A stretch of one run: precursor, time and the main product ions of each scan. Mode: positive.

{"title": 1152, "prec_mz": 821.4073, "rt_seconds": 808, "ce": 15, "mz": [818.816, 799.982, 790.561, 790.382, 786.000, 785.020, 766.591, 752.264, 706.741, 660.085, 555.431, 478.270, 477.564, 438.202, 333.146, 229.115, 129.102, 110.072], "abundance": [40, 59, 71, 40, 40, 100, 45, 49, 93, 45, 52, 44, 45, 45, 53, 41, 49, 73]}

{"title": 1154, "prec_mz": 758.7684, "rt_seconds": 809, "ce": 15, "mz": [429.089, 415.034, 355.072, 342.017, 341.021, 341.015, 316.111, 283.047, 282.050, 281.051, 266.998, 221.088, 221.082, 207.033, 184.073, 149.046, 147.066, 129.104], "abundance": [15, 15, 10, 11, 12, 34, 10, 13, 21, 100, 10, 15, 12, 14, 40, 9, 28, 11]}

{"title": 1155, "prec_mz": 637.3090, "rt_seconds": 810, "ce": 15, "mz": [637.318, 637.307, 632.641, 631.316, 631.303, 604.967, 491.239, 373.973, 369.163, 295.141, 227.120, 226.119, 222.202, 213.087, 209.090, 185.094, 136.062, 129.102], "abundance": [56, 100, 16, 15, 27, 15, 14, 12, 14, 19, 15, 34, 17, 18, 26, 12, 13, 78]}

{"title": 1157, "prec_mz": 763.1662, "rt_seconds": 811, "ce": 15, "mz": [759.257, 756.362, 748.081, 717.038, 708.358, 662.997, 642.474, 638.987, 601.580, 546.004, 527.284, 451.221, 283.047, 237.137, 184.076, 129.103, 120.082, 110.071], "abundance": [33, 40, 48, 39, 34, 51, 39, 38, 33, 33, 39, 45, 64, 39, 41, 100, 43, 55]}

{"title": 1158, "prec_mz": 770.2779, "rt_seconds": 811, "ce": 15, "mz": [770.277, 763.673, 737.354, 735.664, 730.366, 715.361, 676.849, 670.221, 651.049, 550.183, 550.167, 439.235, 382.664, 238.106, 185.091, 129.107, 129.100, 110.070], "abundance": [100, 9, 8, 11, 13, 10, 8, 11, 10, 9, 15, 9, 21, 9, 8, 8, 10, 11]}

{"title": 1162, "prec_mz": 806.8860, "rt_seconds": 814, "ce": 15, "mz": [791.399, 785.379, 761.415, 753.562, 749.259, 747.992, 746.358, 744.186, 730.492, 722.989, 709.273, 667.317, 226.118, 223.993, 217.117, 184.073, 129.104, 110.073], "abundance": [42, 34, 49, 62, 50, 45, 37, 33, 33, 52, 38, 41, 43, 39, 70, 100, 57, 87]}

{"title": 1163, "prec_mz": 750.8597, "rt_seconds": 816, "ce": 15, "mz": [743.668, 741.419, 736.748, 702.563, 702.532, 695.312, 673.077, 588.827, 588.792, 557.578, 487.262, 315.150, 281.117, 235.122, 169.137, 167.082, 129.103, 110.072], "abundance": [58, 38, 70, 43, 38, 36, 47, 48, 64, 37, 64, 36, 37, 41, 35, 47, 100, 63]}

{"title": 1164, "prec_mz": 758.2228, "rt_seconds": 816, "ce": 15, "mz": [430.086, 429.088, 415.039, 356.067, 355.069, 342.020, 341.025, 341.016, 326.965, 283.047, 282.055, 281.050, 266.995, 221.084, 207.033, 184.076, 184.070, 147.066], "abundance": [7, 11, 7, 7, 16, 10, 9, 25, 17, 8, 14, 100, 8, 29, 17, 26, 16, 20]}

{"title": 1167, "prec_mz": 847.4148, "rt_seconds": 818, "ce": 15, "mz": [847.415, 841.286, 839.396, 839.312, 837.344, 836.316, 832.416, 832.141, 816.323, 815.857, 803.929, 772.649, 754.293, 720.852, 226.117, 129.102, 110.073, 110.069], "abundance": [49, 42, 67, 41, 31, 35, 31, 51, 49, 35, 50, 33, 47, 30, 34, 100, 40, 35]}

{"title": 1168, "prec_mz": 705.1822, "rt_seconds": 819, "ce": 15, "mz": [705.183, 684.297, 679.773, 678.546, 663.019, 656.331, 646.175, 645.169, 628.676, 583.214, 567.513, 559.317, 457.245, 400.195, 143.120, 129.102, 120.082, 110.074], "abundance": [100, 1, 1, 1, 1, 1, 1, 1, 1, 1, 1, 1, 1, 1, 1, 1, 1, 1]}

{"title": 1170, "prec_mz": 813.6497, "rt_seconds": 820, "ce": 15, "mz": [810.077, 809.321, 809.261, 799.035, 798.521, 783.869, 777.616, 775.591, 774.673, 756.907, 730.718, 653.327, 521.134, 412.186, 159.093, 136.076, 129.104, 110.072], "abundance": [36, 34, 52, 39, 33, 36, 35, 33, 33, 30, 38, 33, 30, 31, 30, 41, 65, 100]}

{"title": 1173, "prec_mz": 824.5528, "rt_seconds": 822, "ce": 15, "mz": [818.060, 817.412, 803.392, 794.531, 793.305, 769.396, 768.158, 741.367, 738.769, 738.081, 717.007, 689.203, 689.010, 678.691, 636.658, 136.076, 129.102, 110.072], "abundance": [49, 45, 75, 40, 61, 44, 65, 39, 71, 40, 44, 38, 40, 40, 40, 44, 58, 100]}

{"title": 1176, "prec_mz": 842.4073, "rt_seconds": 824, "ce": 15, "mz": [839.586, 838.337, 837.375, 837.007, 834.437, 827.530, 813.633, 809.522, 807.840, 786.809, 766.835, 757.224, 737.591, 703.622, 235.121, 130.050, 129.102, 110.072], "abundance": [51, 81, 46, 59, 47, 45, 61, 45, 46, 56, 42, 100, 61, 64, 57, 58, 80, 93]}

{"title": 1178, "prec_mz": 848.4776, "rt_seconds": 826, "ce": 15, "mz": [848.474, 846.794, 846.107, 842.612, 840.999, 837.086, 824.793, 814.482, 812.157, 807.170, 805.934, 793.570, 770.534, 759.890, 697.339, 368.336, 129.102, 110.072], "abundance": [77, 54, 64, 56, 80, 78, 79, 65, 54, 54, 52, 53, 75, 63, 53, 53, 66, 100]}

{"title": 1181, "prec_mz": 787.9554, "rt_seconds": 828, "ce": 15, "mz": [786.402, 784.388, 781.053, 775.746, 774.383, 763.729, 743.964, 739.255, 717.946, 705.942, 638.123, 530.849, 235.119, 184.074, 159.092, 136.076, 129.103, 110.073], "abundance": [48, 48, 43, 48, 43, 61, 38, 36, 35, 35, 41, 43, 40, 98, 36, 40, 100, 85]}

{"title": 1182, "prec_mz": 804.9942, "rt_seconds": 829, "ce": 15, "mz": [802.027, 799.081, 796.368, 795.748, 790.839, 788.938, 780.397, 773.313, 772.906, 738.043, 666.219, 652.336, 197.129, 184.075, 141.067, 136.077, 129.102, 110.072], "abundance": [26, 52, 25, 24, 39, 49, 24, 40, 25, 24, 27, 37, 26, 56, 23, 23, 58, 100]}

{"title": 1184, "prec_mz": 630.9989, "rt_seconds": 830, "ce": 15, "mz": [603.064, 499.005, 481.122, 412.878, 343.038, 302.281, 257.962, 217.146, 175.813, 157.807, 153.878, 129.102, 129.067, 125.027, 124.882, 120.085, 114.087, 111.037], "abundance": [59, 61, 46, 49, 53, 50, 49, 80, 42, 100, 69, 46, 55, 62, 42, 53, 49, 46]}

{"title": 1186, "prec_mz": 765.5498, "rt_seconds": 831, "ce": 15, "mz": [751.059, 751.032, 744.278, 693.335, 692.745, 689.196, 688.732, 628.719, 618.810, 603.821, 285.128, 238.134, 195.114, 155.083, 130.049, 129.103, 120.079, 110.072], "abundance": [17, 15, 17, 30, 17, 18, 15, 19, 16, 23, 17, 14, 17, 17, 25, 95, 16, 100]}

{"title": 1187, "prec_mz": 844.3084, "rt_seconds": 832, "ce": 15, "mz": [840.338, 837.778, 835.441, 834.249, 833.534, 822.202, 820.061, 819.521, 818.849, 816.239, 807.900, 807.598, 685.838, 386.316, 235.121, 195.086, 129.103, 110.073], "abundance": [30, 27, 26, 38, 27, 36, 46, 27, 31, 30, 80, 27, 26, 38, 24, 27, 100, 50]}

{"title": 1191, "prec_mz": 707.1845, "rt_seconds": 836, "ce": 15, "mz": [707.185, 705.178, 324.140], "abundance": [100, 1, 1]}

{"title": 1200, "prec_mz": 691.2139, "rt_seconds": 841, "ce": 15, "mz": [691.214, 689.120, 631.189, 630.194, 577.299, 529.161, 528.165, 528.155, 527.159, 510.149, 509.141, 407.347, 395.760, 367.107, 366.110, 365.104, 348.103, 347.093], "abundance": [100, 3, 2, 2, 3, 7, 7, 8, 4, 10, 5, 3, 2, 6, 5, 4, 3, 10]}

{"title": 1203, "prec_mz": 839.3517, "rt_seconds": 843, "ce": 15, "mz": [837.548, 832.639, 831.352, 830.804, 827.985, 825.672, 824.078, 795.699, 795.291, 787.433, 748.704, 709.328, 705.189, 244.094, 145.062, 120.084, 120.080, 110.071], "abundance": [90, 60, 82, 84, 60, 67, 59, 57, 59, 68, 69, 57, 54, 53, 61, 58, 100, 54]}

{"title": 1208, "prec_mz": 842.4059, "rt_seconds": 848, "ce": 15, "mz": [840.459, 839.426, 837.094, 836.737, 836.616, 835.412, 819.379, 800.423, 797.438, 792.251, 785.323, 776.231, 768.940, 235.119, 143.867, 136.839, 129.103, 110.072], "abundance": [65, 52, 56, 46, 46, 62, 68, 59, 100, 58, 63, 70, 51, 50, 47, 74, 89, 73]}

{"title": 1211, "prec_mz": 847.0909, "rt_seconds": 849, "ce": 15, "mz": [843.809, 843.417, 842.214, 840.781, 813.424, 807.381, 803.427, 802.006, 799.179, 786.524, 770.726, 753.633, 751.670, 717.096, 713.511, 129.102, 120.080, 110.072], "abundance": [43, 38, 58, 43, 35, 65, 36, 41, 42, 39, 44, 49, 39, 54, 52, 45, 48, 100]}

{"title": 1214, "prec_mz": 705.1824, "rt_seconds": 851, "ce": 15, "mz": [705.183, 704.205], "abundance": [100, 1]}

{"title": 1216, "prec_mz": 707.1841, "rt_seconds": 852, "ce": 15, "mz": [707.185, 702.187, 681.127, 662.161, 653.307, 647.164, 639.640, 603.515, 577.608, 549.946, 463.744, 447.759, 446.222, 367.106, 351.003, 201.123, 129.104, 110.072], "abundance": [100, 2, 1, 1, 2, 1, 1, 1, 1, 1, 1, 1, 1, 2, 1, 1, 2, 3]}

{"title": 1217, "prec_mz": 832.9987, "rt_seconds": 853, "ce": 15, "mz": [828.425, 777.565, 415.031, 400.979, 357.064, 356.077, 356.070, 355.070, 341.016, 282.053, 281.052, 266.999, 266.993, 222.087, 221.082, 136.077, 129.104, 110.072], "abundance": [13, 15, 20, 12, 19, 23, 15, 100, 27, 15, 63, 38, 13, 17, 21, 15, 25, 14]}

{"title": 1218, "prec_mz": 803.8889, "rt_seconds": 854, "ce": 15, "mz": [794.761, 781.905, 775.631, 774.107, 746.170, 744.390, 739.364, 733.362, 687.289, 678.087, 673.644, 555.772, 235.116, 184.073, 130.051, 129.101, 120.082, 110.071], "abundance": [37, 38, 46, 54, 38, 40, 39, 58, 52, 39, 48, 52, 37, 48, 59, 100, 49, 76]}

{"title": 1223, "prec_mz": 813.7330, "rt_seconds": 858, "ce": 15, "mz": [805.966, 805.738, 805.512, 804.305, 803.915, 801.385, 800.557, 795.700, 793.001, 792.789, 792.390, 769.906, 737.827, 692.556, 136.076, 129.104, 120.082, 110.072], "abundance": [23, 41, 31, 47, 31, 46, 24, 27, 26, 23, 25, 28, 41, 26, 25, 39, 100, 71]}

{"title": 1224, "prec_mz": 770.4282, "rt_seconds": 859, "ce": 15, "mz": [767.605, 766.406, 764.677, 763.125, 758.513, 744.391, 740.360, 740.052, 721.117, 716.900, 713.557, 700.376, 680.126, 554.316, 136.076, 129.101, 120.083, 110.072], "abundance": [30, 29, 54, 36, 39, 51, 65, 35, 29, 27, 39, 37, 33, 32, 32, 37, 46, 100]}

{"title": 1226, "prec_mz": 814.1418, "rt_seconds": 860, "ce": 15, "mz": [810.861, 807.548, 805.965, 799.600, 799.297, 795.705, 792.687, 780.684, 779.784, 773.232, 763.288, 749.572, 743.272, 228.040, 135.026, 129.102, 120.082, 110.071], "abundance": [42, 58, 56, 43, 82, 42, 38, 76, 44, 42, 44, 85, 46, 46, 38, 76, 100, 69]}

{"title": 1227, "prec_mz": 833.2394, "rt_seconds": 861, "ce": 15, "mz": [824.235, 429.091, 357.071, 356.070, 355.069, 343.020, 342.014, 341.020, 282.050, 281.051, 267.999, 266.997, 221.089, 221.082, 207.032, 147.066, 129.101, 120.082], "abundance": [19, 18, 21, 33, 100, 18, 16, 20, 21, 70, 14, 42, 19, 24, 23, 27, 23, 14]}

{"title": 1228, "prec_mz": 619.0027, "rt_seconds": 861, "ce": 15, "mz": [619.000, 607.981, 606.331, 599.896, 586.844, 538.634, 516.296, 492.829, 487.289, 435.286, 366.175, 268.107, 254.078, 246.270, 243.108, 185.095, 129.103, 115.085], "abundance": [100, 29, 10, 18, 13, 15, 10, 12, 11, 12, 11, 10, 13, 24, 13, 11, 38, 15]}

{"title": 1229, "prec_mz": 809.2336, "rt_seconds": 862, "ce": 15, "mz": [806.982, 804.685, 800.842, 786.847, 783.508, 776.897, 773.803, 758.742, 756.125, 748.634, 736.804, 726.357, 717.694, 698.064, 680.870, 531.596, 147.076, 110.072], "abundance": [33, 32, 43, 32, 35, 36, 31, 32, 32, 33, 41, 40, 43, 47, 36, 32, 32, 100]}

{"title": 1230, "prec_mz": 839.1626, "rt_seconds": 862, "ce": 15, "mz": [837.024, 836.815, 835.406, 833.460, 833.408, 829.392, 822.413, 817.066, 810.508, 804.927, 803.645, 723.345, 687.729, 509.236, 136.075, 129.102, 120.083, 110.073], "abundance": [43, 63, 33, 31, 38, 37, 48, 40, 37, 37, 100, 32, 40, 36, 62, 95, 40, 86]}

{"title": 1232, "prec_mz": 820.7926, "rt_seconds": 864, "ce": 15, "mz": [818.035, 818.013, 817.972, 817.403, 814.464, 814.273, 805.694, 801.371, 801.269, 792.585, 789.199, 770.915, 362.232, 200.108, 146.122, 136.076, 121.066, 110.071], "abundance": [41, 69, 46, 45, 49, 58, 48, 100, 52, 77, 41, 79, 41, 50, 53, 46, 55, 39]}

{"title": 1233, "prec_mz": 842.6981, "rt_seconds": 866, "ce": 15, "mz": [835.940, 833.441, 832.013, 831.454, 823.601, 806.180, 786.875, 784.141, 781.010, 767.821, 712.394, 698.150, 656.035, 200.140, 136.075, 130.053, 129.103, 120.081], "abundance": [88, 64, 59, 39, 54, 44, 48, 55, 62, 41, 39, 39, 38, 43, 91, 48, 100, 50]}

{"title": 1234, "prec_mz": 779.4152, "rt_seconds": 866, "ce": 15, "mz": [779.422, 776.893, 772.558, 756.576, 746.081, 725.645, 722.593, 676.574, 620.867, 591.050, 545.673, 422.708, 184.072, 154.070, 136.077, 129.103, 120.081, 110.072], "abundance": [57, 38, 48, 34, 38, 48, 48, 36, 54, 36, 51, 58, 41, 33, 33, 100, 67, 53]}

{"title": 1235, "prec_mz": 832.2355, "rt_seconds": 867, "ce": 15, "mz": [775.813, 427.854, 415.034, 357.066, 356.071, 355.070, 342.013, 341.019, 282.051, 281.050, 266.995, 222.086, 221.085, 207.035, 184.073, 147.065, 136.078, 129.102], "abundance": [15, 13, 16, 22, 21, 100, 20, 30, 20, 87, 19, 12, 79, 18, 12, 19, 12, 27]}

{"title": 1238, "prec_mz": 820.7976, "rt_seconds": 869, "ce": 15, "mz": [818.846, 800.632, 797.333, 790.034, 782.474, 778.258, 753.393, 745.417, 502.587, 244.068, 238.863, 185.092, 172.149, 136.076, 129.103, 120.082, 110.910, 105.861], "abundance": [24, 32, 35, 100, 32, 30, 25, 26, 24, 26, 26, 39, 31, 60, 61, 24, 25, 33]}

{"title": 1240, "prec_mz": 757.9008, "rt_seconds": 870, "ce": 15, "mz": [415.034, 355.069, 342.017, 341.024, 341.014, 326.966, 310.825, 301.042, 282.052, 281.051, 267.000, 221.089, 221.083, 207.032, 184.074, 178.126, 147.066, 129.103], "abundance": [15, 10, 9, 20, 36, 19, 8, 10, 17, 100, 9, 16, 16, 16, 46, 8, 24, 12]}

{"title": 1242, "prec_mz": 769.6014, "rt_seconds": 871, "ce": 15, "mz": [757.355, 752.953, 741.729, 736.240, 682.642, 653.900, 644.345, 613.959, 600.840, 565.512, 545.627, 543.060, 136.078, 129.101, 126.054, 120.082, 110.073, 104.054], "abundance": [69, 100, 61, 66, 72, 75, 77, 65, 56, 61, 65, 58, 54, 63, 56, 97, 90, 57]}

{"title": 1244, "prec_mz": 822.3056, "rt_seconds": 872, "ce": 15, "mz": [820.708, 820.281, 818.316, 813.415, 806.598, 614.361, 295.218, 226.121, 210.266, 194.934, 164.842, 145.153, 136.077, 129.104, 120.082, 119.082, 115.087, 110.072], "abundance": [35, 48, 35, 37, 35, 34, 38, 32, 57, 45, 41, 32, 100, 73, 50, 32, 41, 35]}

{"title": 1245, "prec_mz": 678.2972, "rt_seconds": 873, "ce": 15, "mz": [678.301, 674.048, 667.979, 646.295, 637.589, 624.620, 619.768, 618.941, 590.274, 564.251, 551.315, 550.124, 434.112, 159.091, 133.126, 129.103, 120.083, 112.076], "abundance": [100, 14, 15, 17, 24, 21, 15, 15, 15, 14, 14, 18, 18, 20, 22, 20, 16, 14]}

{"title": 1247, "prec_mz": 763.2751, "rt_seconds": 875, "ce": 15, "mz": [758.194, 752.154, 749.030, 745.372, 733.887, 726.669, 696.370, 694.006, 568.965, 529.245, 231.045, 169.097, 155.086, 136.075, 130.049, 129.105, 120.079, 110.073], "abundance": [27, 38, 34, 32, 31, 27, 25, 37, 31, 27, 32, 30, 26, 27, 34, 87, 40, 100]}

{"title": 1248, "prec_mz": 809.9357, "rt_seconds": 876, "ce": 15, "mz": [808.425, 807.267, 798.250, 793.933, 789.032, 786.091, 778.691, 777.416, 714.707, 711.907, 638.267, 551.958, 212.141, 145.062, 129.103, 129.065, 120.080, 110.071], "abundance": [59, 52, 46, 43, 53, 70, 45, 63, 59, 66, 42, 62, 43, 55, 79, 66, 52, 100]}

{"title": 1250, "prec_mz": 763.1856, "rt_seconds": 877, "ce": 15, "mz": [761.402, 755.127, 752.985, 706.934, 697.250, 274.967, 184.074, 180.901, 180.235, 159.852, 137.100, 132.899, 129.103, 123.829, 120.113, 120.082, 110.071, 108.985], "abundance": [44, 53, 42, 47, 79, 48, 45, 65, 47, 45, 49, 42, 100, 44, 48, 92, 72, 45]}

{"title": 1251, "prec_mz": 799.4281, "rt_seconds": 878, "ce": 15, "mz": [773.668, 773.633, 759.637, 758.071, 754.371, 752.020, 726.517, 712.366, 696.883, 685.665, 684.882, 667.714, 667.119, 654.923, 136.076, 129.103, 120.081, 110.072], "abundance": [58, 63, 73, 71, 57, 89, 43, 43, 40, 44, 41, 56, 64, 53, 77, 100, 44, 47]}

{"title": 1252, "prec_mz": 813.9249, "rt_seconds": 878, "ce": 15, "mz": [812.279, 805.984, 794.820, 790.873, 786.755, 775.903, 775.836, 770.363, 766.900, 752.691, 747.550, 679.299, 208.254, 184.075, 136.074, 129.101, 120.079, 110.071], "abundance": [44, 67, 45, 39, 92, 52, 62, 45, 60, 51, 59, 39, 48, 66, 100, 69, 45, 49]}

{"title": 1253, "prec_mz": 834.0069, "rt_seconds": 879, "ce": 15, "mz": [832.406, 832.387, 832.184, 829.847, 819.407, 796.859, 356.069, 355.072, 283.050, 282.050, 281.051, 267.998, 266.995, 222.088, 221.085, 183.152, 147.066, 120.083], "abundance": [48, 48, 37, 37, 37, 40, 94, 100, 34, 39, 100, 37, 52, 38, 67, 37, 43, 37]}

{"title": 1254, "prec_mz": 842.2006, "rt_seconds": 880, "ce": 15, "mz": [840.103, 839.560, 838.509, 835.944, 833.414, 826.475, 817.197, 816.610, 803.890, 800.638, 784.243, 756.723, 702.335, 655.346, 159.094, 136.076, 120.080, 110.071], "abundance": [48, 100, 67, 48, 61, 57, 65, 77, 49, 49, 54, 44, 63, 59, 54, 79, 58, 76]}

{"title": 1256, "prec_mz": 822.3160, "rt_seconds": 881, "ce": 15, "mz": [817.794, 795.335, 784.006, 781.250, 776.702, 774.919, 767.877, 765.494, 764.965, 760.969, 720.990, 700.353, 398.958, 330.245, 318.855, 136.076, 129.102, 120.080], "abundance": [35, 91, 38, 100, 50, 43, 44, 44, 39, 42, 38, 32, 37, 32, 35, 77, 65, 64]}

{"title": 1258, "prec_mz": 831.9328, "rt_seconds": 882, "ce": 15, "mz": [813.578, 802.290, 800.021, 357.064, 356.075, 355.412, 355.069, 341.016, 326.964, 282.054, 281.056, 281.049, 267.998, 266.999, 221.086, 207.030, 147.067, 129.102], "abundance": [14, 17, 18, 14, 20, 21, 100, 41, 17, 15, 16, 39, 14, 22, 40, 19, 18, 14]}

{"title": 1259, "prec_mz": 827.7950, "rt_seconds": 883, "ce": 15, "mz": [827.785, 823.231, 810.049, 807.419, 799.909, 788.335, 787.419, 777.451, 734.055, 713.971, 684.845, 662.505, 656.032, 637.466, 542.482, 136.076, 129.101, 110.073], "abundance": [42, 64, 27, 53, 28, 30, 29, 33, 27, 43, 36, 42, 36, 50, 26, 60, 100, 29]}

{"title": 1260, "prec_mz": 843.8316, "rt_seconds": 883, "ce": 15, "mz": [840.674, 836.514, 834.438, 832.468, 831.945, 830.630, 808.511, 782.188, 781.394, 766.540, 760.382, 722.707, 688.387, 625.271, 136.075, 129.103, 120.080, 110.071], "abundance": [76, 44, 70, 50, 53, 79, 46, 68, 65, 59, 63, 54, 66, 63, 100, 60, 93, 57]}

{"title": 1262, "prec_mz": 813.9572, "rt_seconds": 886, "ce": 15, "mz": [810.632, 805.039, 788.607, 786.555, 785.664, 774.440, 772.802, 764.651, 763.267, 680.869, 385.772, 184.073, 157.823, 129.103, 120.081, 119.143, 116.998, 110.072], "abundance": [62, 34, 76, 42, 57, 88, 35, 53, 48, 38, 43, 38, 35, 100, 67, 36, 53, 58]}

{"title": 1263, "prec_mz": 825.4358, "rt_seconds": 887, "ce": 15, "mz": [825.446, 825.430, 823.086, 822.179, 812.649, 800.387, 792.089, 791.740, 787.645, 785.928, 778.848, 763.534, 755.604, 733.310, 720.382, 136.077, 129.103, 110.070], "abundance": [22, 100, 27, 21, 30, 20, 25, 32, 25, 30, 22, 20, 30, 22, 22, 24, 35, 28]}

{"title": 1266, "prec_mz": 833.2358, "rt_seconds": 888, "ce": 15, "mz": [829.149, 816.972, 812.811, 799.724, 783.248, 749.536, 357.071, 356.074, 356.066, 355.070, 326.963, 283.050, 282.053, 281.054, 281.047, 266.998, 221.084, 207.033], "abundance": [55, 23, 24, 18, 28, 18, 24, 22, 27, 100, 26, 22, 35, 41, 44, 45, 48, 25]}

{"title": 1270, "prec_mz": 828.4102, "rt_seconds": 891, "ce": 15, "mz": [826.767, 820.161, 819.955, 813.173, 764.807, 764.653, 750.038, 745.595, 644.348, 355.071, 287.142, 281.051, 221.084, 144.067, 136.075, 129.103, 120.081, 110.072], "abundance": [61, 39, 44, 36, 40, 53, 39, 57, 56, 57, 43, 62, 54, 76, 36, 100, 91, 46]}

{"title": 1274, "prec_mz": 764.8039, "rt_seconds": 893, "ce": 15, "mz": [762.392, 758.965, 746.243, 737.555, 701.746, 671.603, 612.381, 240.133, 194.796, 164.174, 146.858, 136.076, 130.107, 129.103, 124.909, 120.080, 110.072, 105.974], "abundance": [49, 66, 44, 46, 56, 48, 49, 46, 48, 53, 43, 49, 44, 100, 47, 85, 58, 43]}

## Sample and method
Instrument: Waters SYNAPT G2-S
